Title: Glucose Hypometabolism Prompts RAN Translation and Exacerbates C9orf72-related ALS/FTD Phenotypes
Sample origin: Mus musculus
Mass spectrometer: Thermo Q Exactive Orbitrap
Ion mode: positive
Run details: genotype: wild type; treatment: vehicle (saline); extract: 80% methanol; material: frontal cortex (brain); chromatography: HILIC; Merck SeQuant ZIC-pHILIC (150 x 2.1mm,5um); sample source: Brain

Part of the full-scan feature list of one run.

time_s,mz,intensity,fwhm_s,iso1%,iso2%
355,143.081,6.0e5,13,7,-
357,241.154,5.0e6,15,13,1
357,138.054,9.7e5,12,8,-
359,340.135,2.0e6,12,12,-
359,234.076,7.8e5,13,6,3
362,229.154,2.0e6,14,11,-
362,118.086,1.0e6,27,-,-
362,171.112,1.0e6,46,-,-
364,166.122,1.4e6,35,11,-
364,104.070,7.8e5,26,5,-
364,291.043,6.7e5,10,6,9
365,116.107,1.0e6,9,-,-
365,203.124,5.6e5,8,8,-
366,102.066,7.1e5,12,3,-
366,139.050,5.3e5,14,7,-
369,238.104,3.0e6,9,8,8
369,118.086,1.1e6,5,-,-
370,138.042,1.0e6,5,5,-
370,210.148,7.9e5,39,-,-
370,250.104,6.8e5,11,8,-
371,137.045,6.9e7,13,6,-
371,159.027,1.5e7,15,5,-
371,271.073,2.1e6,9,13,4
371,273.083,1.2e6,10,10,-
373,295.065,6.2e6,11,9,1
373,200.053,4.1e6,17,8,-
373,175.001,4.1e6,15,5,7
373,116.107,1.6e6,11,7,-
373,178.072,1.3e6,13,8,-
373,181.009,6.0e5,17,5,-
376,195.098,1.5e6,21,8,-
376,95.060,6.1e5,6,-,-
382,182.080,1.2e6,20,9,-
384,123.055,1.4e6,23,-,-
385,178.122,4.5e6,37,12,1
387,166.086,3.0e6,4,-,-
387,202.154,4.9e5,11,8,-
388,144.101,4.7e6,14,8,-
388,120.080,1.7e6,5,-,-
392,262.164,2.7e6,10,13,1
393,76.075,1.5e6,5,-,-
395,196.080,2.6e6,9,5,-
395,186.098,5.5e5,12,7,-
396,166.086,2.0e7,13,10,-
396,196.132,8.7e6,34,12,-
396,120.080,4.3e6,12,9,1
396,174.098,4.8e5,10,-,-
399,268.103,8.8e5,24,12,-
402,118.122,4.5e6,15,6,-
402,81.044,1.3e6,6,-,-
404,204.109,5.6e5,14,-,-
405,123.055,1.4e6,16,-,-
405,86.096,1.2e6,6,-,-
406,204.122,2.4e8,14,10,1
406,136.075,4.3e6,9,-,-
406,83.060,4.3e6,35,-,-
406,133.105,1.5e6,15,3,-
406,205.120,7.7e5,11,-,-
407,132.101,2.8e7,14,0,-
407,227.085,8.9e6,11,6,1
407,173.128,8.7e5,11,9,-
407,243.059,7.0e5,10,-,-
409,205.104,1.0e6,11,3,-
410,136.075,4.4e6,9,9,-
410,83.060,4.1e6,14,-,-
411,152.106,3.5e6,15,10,-
411,114.091,1.2e6,10,-,-
416,123.055,1.5e6,7,-,-
416,114.091,1.3e6,14,-,-
416,102.091,6.1e5,19,8,-
416,191.048,5.3e5,11,-,-
417,291.068,8.2e6,10,10,1
417,307.042,2.3e6,10,13,6
417,332.095,2.0e6,10,10,-
417,140.068,7.5e5,12,-,-
419,118.086,1.8e8,14,0,-
419,176.139,1.5e7,14,8,1
419,119.089,9.9e6,14,3,1
419,235.164,2.5e6,9,10,-
419,559.148,2.0e6,11,24,4
420,133.071,2.0e6,4,-,-
420,242.099,7.5e5,9,10,-
421,137.045,3.1e7,13,5,-
421,269.087,1.8e7,13,11,1
421,537.166,1.5e6,12,24,6
421,118.081,1.1e6,14,-,-
421,118.089,9.1e5,15,16,5
421,178.072,5.9e5,12,5,-
422,220.117,3.2e6,11,10,-
424,423.133,2.0e6,11,14,3
425,327.139,1.2e6,13,11,-
426,248.148,3.5e6,11,12,-
426,212.127,1.7e6,16,12,-
426,401.151,9.6e5,12,15,-
426,162.075,8.6e5,4,-,-
426,102.066,8.2e5,5,-,-
427,83.060,3.9e6,17,-,-
427,90.066,3.5e6,6,2,-
428,155.046,6.3e5,9,-,-
430,86.096,7.0e5,11,-,-
431,155.053,9.8e7,16,3,-
431,133.071,4.2e7,14,0,-
431,287.117,9.7e6,12,6,1
431,90.066,4.2e6,11,2,-
431,171.027,3.7e6,15,4,8
431,196.080,1.5e6,16,6,-
431,156.050,1.4e6,16,4,-
431,102.066,1.2e6,9,3,-
431,265.136,7.6e5,11,7,-
431,134.068,6.1e5,14,-,-
431,104.070,4.8e5,6,-,-
432,151.086,3.2e6,17,9,-
432,134.075,1.3e6,14,16,-
432,191.124,9.9e5,14,6,-
436,162.075,1.6e7,10,7,1
436,130.049,8.3e5,11,6,-
436,116.070,5.5e5,13,6,-
438,138.054,9.5e6,13,8,-
438,163.082,6.8e5,11,4,-
440,145.071,2.5e6,11,4,-
440,317.128,8.0e5,11,6,-
441,185.064,6.6e6,13,4,1
441,245.160,2.0e6,11,10,-
441,81.044,1.2e6,40,-,-
441,171.076,1.2e6,11,8,-
442,130.159,1.6e6,89,-,-
443,277.135,1.1e6,17,7,-
446,299.117,1.6e6,18,6,-
447,141.065,4.0e6,13,7,-
449,133.031,5.8e5,5,-,-
450,138.091,1.5e6,15,9,-
450,302.145,6.1e5,11,13,-
451,205.096,2.4e6,14,-,-
452,244.092,7.6e6,13,11,1
452,112.050,3.9e6,13,5,-
452,487.176,2.0e6,10,21,4
452,188.070,1.1e6,15,12,-
452,266.073,9.9e5,12,12,-
454,150.058,1.4e7,13,5,4
455,133.031,1.5e6,10,4,4
456,286.104,1.4e6,13,11,-
458,83.060,3.8e6,5,-,-
460,83.060,4.2e6,8,-,-
460,144.982,7.0e5,63,-,-
460,95.060,5.3e5,118,-,-
461,171.112,1.0e6,54,-,-
465,198.123,4.5e6,12,10,-
465,263.156,2.5e6,14,7,-
465,203.138,1.6e6,11,10,2
465,114.091,1.1e6,40,-,-
465,74.096,7.7e5,15,7,-
465,154.133,5.9e5,12,8,-
466,205.103,7.8e7,12,5,1
466,227.085,7.7e7,20,5,1
466,145.071,2.0e7,11,0,-
466,243.059,6.7e6,18,6,7
466,431.181,2.2e6,13,10,2
466,409.200,1.9e6,11,10,-
466,228.082,1.8e6,20,-,-
466,206.101,1.6e6,15,4,-
467,133.071,1.2e7,15,3,1
467,104.070,1.6e6,33,5,3
467,116.045,1.1e6,13,5,-
467,146.075,8.9e5,12,-,-
467,349.167,6.2e5,16,11,-
467,102.066,5.1e5,15,-,-
469,282.118,2.0e6,17,11,2
469,74.096,8.0e5,19,7,-
469,176.127,6.8e5,12,11,-
470,227.097,5.6e5,20,-,-
471,83.060,4.4e6,15,-,-
471,148.096,6.2e5,18,7,-
472,130.086,3.1e6,13,7,-
472,217.103,9.7e5,12,8,-
475,257.096,9.3e5,14,6,-
476,123.055,1.3e6,62,-,-
477,114.091,1.1e6,17,-,-
478,182.117,3.1e6,35,11,-
478,114.066,1.8e6,68,-,-
478,171.112,1.0e6,22,10,-
480,136.061,6.0e5,160,-,-
482,187.107,9.2e5,12,9,-
482,166.086,9.0e5,7,13,-
484,118.086,2.0e7,12,6,-
484,241.153,3.7e6,14,13,1
484,212.094,3.2e6,95,8,4
484,194.117,1.9e6,24,11,-
484,72.081,8.3e5,11,4,-
484,159.112,7.9e5,14,9,-
484,94.065,5.8e5,16,-,-
486,104.107,5.4e6,4,-,-
486,83.060,3.4e6,17,-,-
486,116.066,5.3e5,10,-,-
487,198.088,5.8e6,10,7,1
487,160.096,1.3e6,12,8,-
487,114.091,1.0e6,8,-,-
488,116.070,8.6e7,11,0,-
488,299.117,2.2e7,13,7,1
488,117.073,5.0e6,11,8,-
488,315.091,1.9e6,12,7,7
